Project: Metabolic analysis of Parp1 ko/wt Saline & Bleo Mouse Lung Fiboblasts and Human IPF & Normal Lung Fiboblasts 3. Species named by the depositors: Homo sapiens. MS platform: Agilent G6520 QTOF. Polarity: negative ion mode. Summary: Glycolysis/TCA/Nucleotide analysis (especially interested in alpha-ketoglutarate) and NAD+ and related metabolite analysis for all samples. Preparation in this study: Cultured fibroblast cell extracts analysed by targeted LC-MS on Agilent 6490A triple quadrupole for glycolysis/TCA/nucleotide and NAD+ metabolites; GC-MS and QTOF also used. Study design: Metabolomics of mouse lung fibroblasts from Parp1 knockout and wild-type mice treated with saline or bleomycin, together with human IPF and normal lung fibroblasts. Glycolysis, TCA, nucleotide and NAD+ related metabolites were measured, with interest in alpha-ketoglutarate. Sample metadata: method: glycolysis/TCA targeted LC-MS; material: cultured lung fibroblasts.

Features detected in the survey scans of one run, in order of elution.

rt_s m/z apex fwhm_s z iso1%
1020 180.992 7.1e2 13 - -
1020 243.064 5.5e2 12 - -
1021 115.075 1.1e3 34 - -
1021 1063.022 6.9e2 100 - -
1021 130.087 5.4e2 18 - -
1022 433.294 5.2e2 12 - -
1023 176.980 8.9e2 30 - -
1023 174.011 6.9e2 5 - -
1023 193.050 5.3e2 15 - -
1024 261.055 7.2e2 11 - -
1024 909.056 5.4e2 24 - -
1025 99.008 1.2e3 12 - -
1025 540.055 1.0e3 16 - -
1026 281.246 5.3e2 14 - -
1027 983.999 1.0e3 9 - -
1027 1038.015 6.4e2 15 - -
1028 273.022 7.5e2 13 - -
1028 136.890 6.1e2 30 - -
1028 241.214 5.8e2 11 - -
1029 299.003 9.2e2 34 - -
1030 261.058 6.2e2 5 - -
1031 190.970 1.0e3 16 - -
1031 540.050 8.5e2 12 - -
1031 177.039 5.9e2 25 - -
1032 856.984 7.3e2 10 - -
1033 287.050 8.6e2 20 - -
1033 392.939 8.0e2 12 - -
1033 718.119 6.9e2 5 - -
1033 198.953 6.3e2 16 - -
1033 464.941 6.1e2 9 - -
1033 281.250 6.0e2 9 - -
1033 193.049 5.9e2 7 - -
1034 288.968 1.2e3 11 - -
1034 392.947 1.1e3 13 - -
1034 159.010 7.7e2 17 - -
1034 136.986 5.8e2 11 - -
1035 882.028 5.4e2 27 - -
1036 564.049 1.2e3 13 - -
1036 370.020 8.4e2 13 - -
1037 585.076 5.5e2 11 - -
1038 267.037 1.1e3 15 - -
1038 517.043 5.3e2 12 - -
1039 264.039 1.2e3 16 - -
1039 403.029 1.1e3 12 - -
1039 129.019 9.8e2 12 - -
1039 223.036 9.5e2 13 - -
1039 393.038 7.8e2 11 - -
1039 447.997 7.5e2 11 - -
1039 512.989 5.7e2 10 - -
1039 208.069 5.6e2 44 - -
1040 393.044 1.1e3 8 - -
1040 401.027 8.4e2 13 - -
1040 163.026 8.2e2 12 - -
1040 136.937 6.2e2 15 - -
1040 771.051 5.0e2 8 - -
1040 693.970 4.9e2 67 - -
1040 176.046 4.9e2 13 - -
1041 482.974 1.3e3 9 - -
1041 697.135 1.0e3 8 - -
1041 168.988 9.8e2 19 - -
1041 1036.136 8.6e2 12 1 40
1041 241.217 7.6e2 7 - -
1041 522.996 6.4e2 6 - -
1041 367.083 5.8e2 33 - -
1041 547.054 5.5e2 12 - -
1041 884.006 5.0e2 11 - -
1042 115.075 1.0e3 29 - -
1042 801.063 7.0e2 15 - -
1042 882.019 6.3e2 53 - -
1042 129.088 5.4e2 25 - -
1043 129.023 8.5e2 12 - -
1043 601.047 7.2e2 15 - -
1043 497.052 6.8e2 8 - -
1043 479.004 6.7e2 12 - -
1043 487.287 6.0e2 29 - -
1043 909.055 5.1e2 29 - -
1043 577.060 5.0e2 14 - -
1044 831.069 7.8e2 12 - -
1044 680.107 7.4e2 21 - -
1045 336.998 1.3e3 20 - -
1045 1075.188 1.1e3 9 - -
1045 309.989 9.6e2 20 - -
1045 1080.008 8.4e2 119 - -
1045 996.292 7.8e2 8 - -
1045 978.976 6.5e2 72 - -
1045 256.093 5.2e2 8 - -
1045 861.077 5.0e2 12 - -
1045 353.069 4.9e2 31 - -
1046 103.004 1.0e3 14 - -
1046 160.962 8.4e2 20 - -
1046 1044.176 5.2e2 15 - -
1047 404.957 5.9e2 11 - -
1048 367.008 1.3e3 20 - -
1048 682.125 7.9e2 21 - -
1048 408.985 7.4e2 9 - -
1048 256.091 7.1e2 17 - -
1048 313.970 6.2e2 7 - -
1048 669.009 4.9e2 9 - -
1048 269.246 4.8e2 9 - -
1049 318.978 1.2e3 15 - -
1049 193.052 8.7e2 68 - -
1049 551.065 7.3e2 8 - -
1049 720.102 6.1e2 18 - -
1049 416.959 4.9e2 12 - -
1050 1096.168 1.2e3 16 1 44
1050 700.118 6.8e2 14 - -
1050 639.003 5.7e2 9 - -
1050 1177.236 4.8e2 29 - -
1051 284.269 6.5e2 5 - -
1052 267.034 7.5e2 10 - -
1052 118.942 5.9e2 6 - -
1052 792.134 5.3e2 22 - -
1052 715.119 5.1e2 9 - -
1052 433.291 4.9e2 6 - -
1053 904.098 1.2e3 15 - -
1053 171.136 9.4e2 62 - -
1053 290.956 7.5e2 13 - -
1054 946.127 1.1e3 12 1 50
1054 174.989 5.8e2 7 - -
1054 822.103 5.7e2 22 - -
1055 284.264 5.6e2 6 - -
1055 192.961 5.6e2 11 - -
1055 371.015 4.8e2 6 - -
1056 198.953 1.2e3 19 - -
1056 287.954 9.5e2 17 - -
1056 241.214 6.5e2 21 - -
1056 254.911 5.8e2 10 - -
1056 800.139 5.2e2 15 - -
1057 161.010 1.0e3 15 - -
1057 976.141 7.0e2 14 - -
1057 177.039 4.9e2 7 - -
1058 808.133 1.1e3 26 - -
1058 174.946 9.9e2 6 - -
1058 348.904 5.5e2 9 - -
1059 281.247 7.1e2 43 - -
1059 366.928 7.0e2 21 - -
1059 606.075 6.5e2 12 - -
1059 208.074 5.5e2 11 - -
1059 530.061 5.3e2 6 - -
1060 200.988 7.2e2 12 - -
1060 456.102 5.5e2 7 - -
1060 330.907 5.3e2 5 - -
1061 558.058 1.1e3 9 - -
1062 313.966 9.6e2 13 - -
1062 856.978 8.9e2 35 - -
1062 315.963 8.3e2 8 - -
1062 299.003 7.4e2 17 - -
1062 864.085 4.9e2 24 - -
1063 984.003 1.3e3 56 - -
1063 994.027 5.5e2 133 - -
1063 728.998 4.9e2 12 - -
1064 176.983 8.4e2 16 - -
1064 313.968 7.4e2 21 - -
1064 414.978 6.6e2 12 - -
1064 744.057 6.2e2 14 - -
1064 310.990 5.0e2 7 - -
1065 284.266 7.7e2 28 - -
1065 392.942 7.1e2 23 - -
1065 404.013 6.4e2 12 - -
1066 143.107 9.5e2 21 - -
1066 312.907 6.0e2 6 - -
1067 896.018 1.2e3 35 - -
1067 171.102 8.3e2 27 - -
1067 502.005 8.0e2 8 - -
1068 709.941 5.1e2 63 - -
1069 152.938 5.1e2 7 - -
1071 249.034 1.0e3 8 - -
1071 261.053 7.6e2 11 - -
1071 462.944 7.3e2 16 - -
1071 292.892 6.4e2 10 - -
1071 414.972 6.1e2 12 - -
1072 1063.013 6.3e2 9 - -
1073 336.899 8.7e2 5 - -
1073 1080.000 6.2e2 10 - -
1074 285.099 9.1e2 48 - -
1074 143.105 8.3e2 12 - -
1075 487.289 8.7e2 10 - -
1075 176.043 8.5e2 59 - -
1075 155.945 6.4e2 57 - -
1075 336.997 4.8e2 9 - -
1076 288.934 9.5e2 10 - -
1076 78.959 5.6e2 11 - -
1077 558.062 1.0e3 33 - -
1077 176.981 7.7e2 24 - -
1077 285.102 7.5e2 8 - -
1077 372.855 5.8e2 11 - -
1077 462.939 5.8e2 17 - -
1078 294.880 7.3e2 12 - -
1078 235.179 6.4e2 41 - -
1078 356.994 6.0e2 8 - -
1078 435.082 5.8e2 20 - -
1078 364.885 5.3e2 7 - -
1078 216.922 5.0e2 10 - -
1079 330.911 1.2e3 16 - -
1079 338.893 5.9e2 27 - -
1079 235.990 5.1e2 8 - -
1080 156.937 6.2e2 7 - -
1080 390.869 5.5e2 15 - -
1082 260.914 5.7e2 10 - -
1083 129.091 8.8e2 26 - -
1083 288.944 8.7e2 6 - -
1085 396.863 6.8e2 32 - -
1085 152.936 5.9e2 12 - -
1086 856.988 6.7e2 8 - -
1086 540.047 5.7e2 31 - -
1086 693.965 4.9e2 7 - -
1086 983.436 4.8e2 7 - -
1087 143.107 8.6e2 8 - -
1088 265.043 6.7e2 7 - -
1088 856.976 6.6e2 10 - -
1088 882.016 5.0e2 9 - -
1089 156.944 6.3e2 8 - -
1090 233.924 9.0e2 32 - -
1090 287.910 7.5e2 11 - -
1090 117.015 7.5e2 20 - -
1090 310.900 6.9e2 27 - -
1091 176.984 8.1e2 5 - -
1092 261.059 1.0e3 35 - -
1092 364.887 6.6e2 28 - -
1092 177.036 4.8e2 10 - -
1093 152.933 6.5e2 6 - -
1094 285.099 9.6e2 28 - -
1094 198.953 5.5e2 48 - -
1094 305.024 5.5e2 8 - -
1095 236.987 7.3e2 9 - -
1095 489.283 6.0e2 19 - -
1095 259.919 5.8e2 31 - -
1095 257.819 5.0e2 21 - -
1096 292.889 7.2e2 17 - -
1096 314.904 6.2e2 6 - -
1097 257.925 7.4e2 18 - -
1098 177.895 8.7e2 16 - -
1099 249.033 1.2e3 17 - -
1099 281.247 6.3e2 39 - -
1099 219.841 4.9e2 9 - -
1100 171.100 6.7e2 21 - -
1100 132.898 5.2e2 6 - -
1101 195.028 8.1e2 7 - -
1102 159.892 8.9e2 17 - -
1102 117.928 5.5e2 15 - -
1103 249.029 7.4e2 8 - -
1103 310.990 5.5e2 10 - -
1104 116.961 1.0e3 15 - -
1104 428.835 6.0e2 16 - -
1105 176.982 9.3e2 36 - -
1105 209.931 8.1e2 14 - -
1105 241.217 7.8e2 30 - -
1105 310.986 6.4e2 15 - -
1105 314.909 5.7e2 8 - -
1107 137.890 7.5e2 10 - -
1107 287.910 6.1e2 7 - -
1107 270.890 5.9e2 11 - -
1108 305.021 4.8e2 14 - -
1109 352.856 8.5e2 14 - -
1109 882.024 5.3e2 35 - -
1110 1080.009 6.5e2 74 - -
1111 299.006 5.3e2 14 - -
1113 249.033 7.7e2 9 - -
1113 285.097 7.5e2 13 - -
1113 396.862 7.3e2 9 - -
1113 306.988 6.7e2 6 - -
1113 435.083 5.0e2 14 - -
1113 909.058 4.8e2 7 - -
1114 978.977 8.3e2 37 - -
1114 208.072 6.6e2 15 - -
1115 1088.163 5.9e2 11 - -
1115 520.004 5.7e2 6 - -
1116 150.041 1.2e3 13 - -
1116 466.022 8.6e2 19 - -
1117 249.029 9.1e2 8 - -
1117 171.136 8.7e2 71 - -
1118 384.966 9.0e2 21 - -
1118 236.988 8.3e2 19 - -
1118 171.139 6.1e2 8 - -
1118 305.018 6.1e2 10 - -
1118 299.001 5.3e2 9 - -
1119 595.978 1.2e3 16 - -
1119 385.031 1.1e3 17 - -
1119 461.977 1.0e3 15 - -
1119 577.967 5.4e2 14 - -
1119 592.066 4.9e2 12 - -
1120 442.001 9.1e2 18 - -
1120 421.010 8.7e2 21 - -
1120 227.201 7.6e2 57 - -
1120 210.997 6.9e2 12 - -
1120 542.065 5.0e2 20 - -
1121 117.017 6.4e2 20 - -
1122 365.051 5.4e2 15 - -
1123 193.054 5.9e2 10 - -
1123 603.958 5.3e2 37 - -
1123 709.939 4.9e2 33 - -
1124 257.924 6.0e2 18 - -
1125 896.011 1.0e3 24 - -
1125 211.001 6.0e2 7 - -
1126 332.912 6.0e2 25 - -
1126 596.988 5.4e2 6 - -
1126 177.895 4.9e2 13 - -
1128 996.282 8.4e2 8 - -
1128 314.907 7.1e2 20 - -
1128 882.019 5.2e2 13 - -
1129 130.088 7.7e2 19 - -
1130 116.967 1.0e3 16 - -
1130 192.956 4.9e2 16 - -
1131 364.891 7.8e2 17 - -
1131 235.178 6.0e2 14 - -
1131 274.879 5.4e2 11 - -
1131 310.902 5.2e2 8 - -
1132 193.053 6.9e2 10 - -
1132 693.967 5.7e2 14 - -
1133 335.902 5.9e2 13 - -
1133 489.279 5.9e2 33 - -
1134 487.285 9.4e2 32 - -
1134 115.073 6.7e2 9 - -
1134 310.898 6.2e2 9 - -
1134 259.919 6.2e2 12 - -
1134 285.097 6.0e2 6 - -
1135 152.935 6.9e2 19 - -
1135 257.927 5.9e2 12 - -
1136 261.058 8.9e2 26 - -
1136 433.293 8.4e2 8 - -
1137 330.917 1.1e3 66 - -
1137 292.890 7.0e2 25 - -
1138 274.884 8.2e2 13 - -
1138 209.935 7.2e2 20 - -
1138 489.284 5.0e2 10 - -
1139 299.082 1.0e3 12 - -
1139 595.009 9.6e2 13 - -
1139 596.002 6.1e2 11 - -
1140 249.031 1.1e3 20 - -
1140 255.091 7.9e2 11 - -
1140 299.002 6.4e2 14 - -
1141 156.949 7.0e2 7 - -
1141 257.923 7.0e2 16 - -
1141 384.971 6.9e2 9 - -
1142 958.240 7.8e2 13 - -
1142 384.966 7.3e2 7 - -
1143 508.948 5.5e2 7 - -
1144 96.968 1.0e3 7 - -
1144 284.266 8.5e2 72 - -
1144 455.969 6.0e2 8 - -
1144 534.945 5.0e2 6 - -
1145 638.072 1.0e3 17 - -
1145 558.058 9.9e2 21 - -
1145 312.971 7.8e2 14 - -
1145 359.982 5.9e2 9 - -
1146 173.955 1.1e3 9 - -
1146 174.955 9.9e2 9 - -
1147 377.991 1.0e3 17 - -
1147 354.959 8.5e2 10 - -
1147 559.035 7.9e2 7 - -
1147 356.954 5.5e2 10 - -
1147 457.968 4.9e2 6 - -
1148 171.138 7.8e2 14 - -
1148 380.994 7.4e2 15 - -
1148 130.087 6.5e2 21 - -
1149 195.048 1.0e3 11 - -
1149 475.030 7.5e2 8 - -
1149 379.990 7.4e2 15 - -
1149 450.945 4.8e2 10 - -
1150 129.090 7.3e2 28 - -
1150 333.025 6.7e2 12 - -
1150 155.946 5.7e2 39 - -
1150 174.057 4.8e2 14 - -
1151 300.016 1.1e3 8 - -
1151 417.091 9.6e2 10 - -
1152 285.101 8.7e2 24 - -
1152 176.044 7.3e2 78 - -
1153 391.571 8.1e2 22 - -
1153 693.968 5.7e2 27 - -
1153 491.019 5.5e2 12 - -
1154 371.972 9.9e2 19 - -
1154 179.028 7.8e2 13 - -
1154 295.996 1.1e3 10 - -
1154 143.103 7.2e2 7 - -
1154 491.013 5.3e2 9 - -
1154 298.999 5.3e2 10 - -
1155 198.999 9.6e2 18 - -
1155 467.040 8.4e2 11 - -
1155 333.020 6.3e2 19 - -
1155 241.216 6.3e2 25 - -
1155 289.029 5.8e2 4 - -
1156 397.049 1.3e3 16 - -
1156 196.036 1.1e3 19 - -
1156 755.983 1.1e3 115 - -
1156 489.022 6.9e2 12 - -
1156 208.067 6.4e2 9 - -
1156 882.017 6.3e2 67 - -
1156 1105.122 5.7e2 16 - -
1157 300.013 9.6e2 9 - -
1157 130.021 6.9e2 13 - -
1157 208.072 6.9e2 10 - -
1158 199.040 1.0e3 14 - -
1158 1063.021 7.4e2 124 - -
1158 994.025 4.9e2 21 - -
1159 112.011 7.2e2 17 - -
1160 802.030 9.5e2 20 - -
1160 116.968 8.3e2 34 - -
1160 426.019 8.1e2 17 - -
1160 822.010 6.6e2 15 - -
1160 176.982 6.6e2 10 - -
